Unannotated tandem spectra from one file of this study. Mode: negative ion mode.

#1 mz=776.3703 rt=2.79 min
strong (>30%): 78.9577 301.0331 128.0346 96.9681 300.9995 184.1067 719.1270 82.9796 167.0833 96.0743

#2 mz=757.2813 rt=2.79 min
strong (>30%): 240.1344 78.9577 128.0331 222.1240 511.2892 301.0051 127.0496 88.0394 153.0291 96.0076 226.1184 96.9681 170.0553 113.0350
medium (5-30%): 131.9204 62.9995

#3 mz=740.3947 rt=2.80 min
strong (>30%): 301.0331 78.9577 96.9681 201.0994 128.0346 96.0076 144.0774 521.5309 88.0394 95.0236 349.9846

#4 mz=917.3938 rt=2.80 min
strong (>30%): 96.9681 78.9577 128.0331
medium (5-30%): 301.0331 258.0881 240.0824 541.3874 73.0273 554.8171 155.9750 96.9589

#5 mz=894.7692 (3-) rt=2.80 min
strong (>30%): 829.4482 301.0163 286.1502
medium (5-30%): 613.3400 284.1600 1167.6896 326.0527 337.1553 208.1430 1039.1381 253.8415 609.5096 494.1699

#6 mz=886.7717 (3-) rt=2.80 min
strong (>30%): 482.2667 337.1468 1179.6027 300.9995 589.3161 297.1572 301.0331 326.1729 589.8079 483.2681
medium (5-30%): 840.4581 1180.6036 668.3451 1050.5955 258.1549 411.2253 354.1759 223.1082 619.2859

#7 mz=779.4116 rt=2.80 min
strong (>30%): 78.9577 301.0051 153.0779 301.0387 170.0934 96.9681 74.0235 145.0965 321.1102 569.1609 206.1872 166.2080 170.1100

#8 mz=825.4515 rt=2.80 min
strong (>30%): 78.9577 300.9995 96.9691 664.5404 591.1171 307.7254 96.0076 211.2693
medium (5-30%): 331.3109 383.0247 583.9167 71.1032

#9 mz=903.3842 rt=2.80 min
strong (>30%): 78.9577 96.9681 301.0331 300.9995 863.9034 377.1777 128.0346 222.1027 254.1979 439.2595 78.8757

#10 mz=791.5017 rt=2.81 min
strong (>30%): 78.9577 301.0331 96.9691 408.2427 217.1072 281.9871
medium (5-30%): 196.9313

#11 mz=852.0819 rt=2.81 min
strong (>30%): 78.9579 301.0163
medium (5-30%): 96.9681 211.0058 86.1066 182.7917

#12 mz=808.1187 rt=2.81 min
strong (>30%): 78.9576 158.9247
medium (5-30%): 134.0452 301.0219 408.0125 96.9681 272.9582 381.0926 461.0497 339.0774 96.9589 290.2097 659.7845
weak (<5%): 709.3121 345.8120 77.9034 134.1724 349.7527 71.0003

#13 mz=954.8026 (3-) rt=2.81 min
strong (>30%): 402.2179 301.0275 944.4164 945.4142 339.1645 384.2023 403.2069 224.1385
medium (5-30%): 1639.7363 496.0741 644.3417 662.9616 256.1451 718.7958 199.1331 204.3654

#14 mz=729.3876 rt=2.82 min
strong (>30%): 78.9577
medium (5-30%): 96.9681 134.0457 301.0331 620.3958 667.6964 128.0346 96.9589 103.1109

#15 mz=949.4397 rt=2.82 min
strong (>30%): 78.9577 96.9681 301.0331 128.0346 634.4316 280.7559 96.9589 362.3875

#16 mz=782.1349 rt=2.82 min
strong (>30%): 78.9577 96.9682
medium (5-30%): 158.9250 241.0716 134.0457 301.0051 150.9791 178.9737 192.9893 174.9781 272.9581 346.0537 328.0464
weak (<5%): 373.0287 391.4666 163.8457 273.0647 253.9892 90.1242 98.0483 204.9185

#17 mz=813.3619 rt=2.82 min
strong (>30%): 78.9577 128.0346 208.1075 301.0051 96.9681 301.0387 127.0512 116.0712 427.3414
medium (5-30%): 68.0597 332.1671

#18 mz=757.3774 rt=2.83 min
strong (>30%): 78.9577 240.1344 301.0107 127.0496 222.1240 511.2769 153.0291 96.9681 96.0076 113.0350 128.0346 88.0394
medium (5-30%): 170.0553 226.1184 94.9242 210.9993 271.9154 656.3954

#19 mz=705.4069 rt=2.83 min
strong (>30%): 78.9582 301.0219 128.0346 96.9681 186.1237
medium (5-30%): 679.7860 424.4919 98.0754 291.8942 371.2330 356.7010

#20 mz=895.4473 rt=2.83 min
strong (>30%): 301.0163 78.9577 96.9681 700.6116
medium (5-30%): 354.8352 224.9766 316.9142

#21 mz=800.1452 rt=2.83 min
strong (>30%): 78.9578 96.9682
medium (5-30%): 271.0798 301.0051 346.0537 180.9904 134.0474 542.4844 158.9230 128.0331 264.8133 89.8612 353.0908 327.9827

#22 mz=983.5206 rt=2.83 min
strong (>30%): 301.0219 78.9577 96.9681 92.9269 94.9242
medium (5-30%): 913.0651 273.0598 204.9532

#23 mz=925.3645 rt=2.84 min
strong (>30%): 78.9585 301.0275 96.9681 501.5395 868.5286 96.9589 419.8084
medium (5-30%): 181.0950 115.8580

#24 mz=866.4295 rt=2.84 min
strong (>30%): 301.0219 78.9585 241.1643 172.0753 775.5068 96.9681
medium (5-30%): 339.2517 748.5486 128.0346 104.9827

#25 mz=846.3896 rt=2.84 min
strong (>30%): 78.9585 301.0051 96.9691 83.0331 151.0966
medium (5-30%): 297.0472 232.1688 458.5096 145.0965

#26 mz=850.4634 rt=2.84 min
strong (>30%): 78.9577 301.0275 131.0802 128.0346 96.9681 113.0350 145.0984 589.5158
medium (5-30%): 173.1024 165.1025

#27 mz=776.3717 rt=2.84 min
strong (>30%): 369.1837 78.9577 96.9681 98.0233 201.0994 128.0331 301.0051 241.1281 184.1067 183.0892 127.0512 144.0774 96.0076 113.0711 554.2844
medium (5-30%): 123.9543 63.0909

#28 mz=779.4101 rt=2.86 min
strong (>30%): 78.9577 96.9681 170.0910 301.0051 153.0759 301.0387
medium (5-30%): 74.0235

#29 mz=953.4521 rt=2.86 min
strong (>30%): 96.9681 78.9577 301.0331 128.0346 300.9995 184.0718 170.0934 774.7423 467.7099 467.0699 806.4252 167.0462 774.9276 435.3620 113.0698
medium (5-30%): 103.0345

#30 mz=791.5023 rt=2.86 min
strong (>30%): 301.0219 78.9577 96.9681 128.0346 408.2427 416.3122 327.3714

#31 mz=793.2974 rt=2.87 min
strong (>30%): 78.9577 128.0331 301.0107 96.9681 384.0164 335.0979 659.5298 290.0771
medium (5-30%): 203.8989 56.9209 469.1575

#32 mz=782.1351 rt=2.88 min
strong (>30%): 78.9577 96.9684
medium (5-30%): 158.9252 241.0719 150.9791 134.0457 301.0051 192.9893 272.9533 178.9737 174.9806 128.0346 253.0056
weak (<5%): 314.2004 305.2657 81.9330

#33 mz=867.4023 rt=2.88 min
strong (>30%): 78.9577 96.9681 301.0051 128.0346 96.0076 114.0180 186.1237 127.0496 113.0698 141.0659 694.7558 299.1579 129.9709

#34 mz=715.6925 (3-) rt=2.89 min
strong (>30%): 402.2104 651.3873 181.0976 301.0051 652.3879 944.4164 323.1584 301.0387 644.3417
medium (5-30%): 384.2023 237.1347 309.8164 226.1184 255.1490 1286.6752 170.0934 678.9875 184.1094 339.3188 198.8619 360.1906 383.0086

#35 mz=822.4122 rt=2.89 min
strong (>30%): 78.9578 96.9681
medium (5-30%): 301.0051 759.8438 493.8870 226.2791

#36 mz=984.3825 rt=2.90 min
strong (>30%): 301.0051 78.9577 96.9681 96.0076 279.0116 418.8221 397.4799 127.0496 301.0387 358.3848 597.9803 349.9775 96.9589

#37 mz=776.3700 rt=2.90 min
strong (>30%): 78.9577 301.0275 96.9681 241.1281 447.7721 443.8313 351.9752
medium (5-30%): 78.9871 130.0871 265.1791

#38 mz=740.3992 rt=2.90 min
strong (>30%): 78.9585 301.0331 96.9691 116.9283 292.8871 311.8874 319.7371 241.1322 268.3268 143.0452 88.0385 59.0122

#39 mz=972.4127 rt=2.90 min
strong (>30%): 78.9578 87.0074 301.0051 96.9681 290.0877 92.9269
medium (5-30%): 547.7309 269.1971 746.6835 96.9589

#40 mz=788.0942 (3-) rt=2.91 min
strong (>30%): 408.0125 301.0219 339.0774 429.9901 272.9582 419.0430 448.0061 788.0845 1352.1456 757.3763 300.9883 626.0243 357.5704 677.2814 441.0240 170.8940 287.6370

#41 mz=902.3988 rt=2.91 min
strong (>30%): 78.9577 301.0387 128.0346 96.9691 213.2512
medium (5-30%): 404.8809 270.1765 219.7829 92.9269

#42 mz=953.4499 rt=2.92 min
strong (>30%): 96.9681 78.9577 300.9995 128.0346 127.0496 96.0076 73.0393 170.0934 903.3397 167.0462

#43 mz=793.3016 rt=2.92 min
strong (>30%): 301.0219 78.9577 128.0331 96.9691 616.2036
medium (5-30%): 145.9843 96.0006

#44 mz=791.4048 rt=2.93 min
strong (>30%): 78.9577 96.9691 301.0275 128.0346 130.0871 96.0076 331.0715 134.0457 300.9995
medium (5-30%): 267.7520 136.0523 335.9160 419.0614 85.0393 127.8839

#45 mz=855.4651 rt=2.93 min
strong (>30%): 128.0346 78.9577 300.9995 96.9681 145.0608 127.0496 96.0076 73.0393 381.1805 94.9242 61.0179 113.0698 159.0585

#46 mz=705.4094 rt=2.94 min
strong (>30%): 78.9577 96.9691 669.4222 186.1237 301.0107 459.2166 300.9378
medium (5-30%): 127.0389 125.1390 314.0211

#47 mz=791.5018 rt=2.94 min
strong (>30%): 78.9577 96.9681 130.0871 301.0107 128.0346 408.2427
medium (5-30%): 217.1107 301.0443 295.8363 78.9073 309.9862

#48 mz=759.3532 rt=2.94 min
strong (>30%): 301.0387 78.9577 450.2336 301.0051 96.9681 130.0616 127.0512 96.0076 128.0346 85.1050 135.9892

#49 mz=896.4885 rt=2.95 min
strong (>30%): 301.0163 78.9585 128.0346 116.0712 96.9691 241.1281 184.1067 313.2221 143.1187 127.0512 92.9269
medium (5-30%): 144.0774 421.2619 134.8423 80.9093

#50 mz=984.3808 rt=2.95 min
strong (>30%): 78.9577 301.0051 96.9681 113.0350 684.2411 116.9270 127.0496 92.9269 76.0027
medium (5-30%): 533.2052 181.1761 105.8986

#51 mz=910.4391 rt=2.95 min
strong (>30%): 96.9681 78.9578 301.0219
medium (5-30%): 96.9589 404.7323 678.2285 157.1379 122.9603

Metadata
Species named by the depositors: Rattus norvegicus
Acquired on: Thermo Q Exactive HF-X Orbitrap
Run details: method: negative ion mode, reversed phase HSS T3; chromatography: Reversed phase; ACQUITY UPLC HSS T3 (100 x 2.1mm,1.8um); material: Rat H9C2 cell line
Data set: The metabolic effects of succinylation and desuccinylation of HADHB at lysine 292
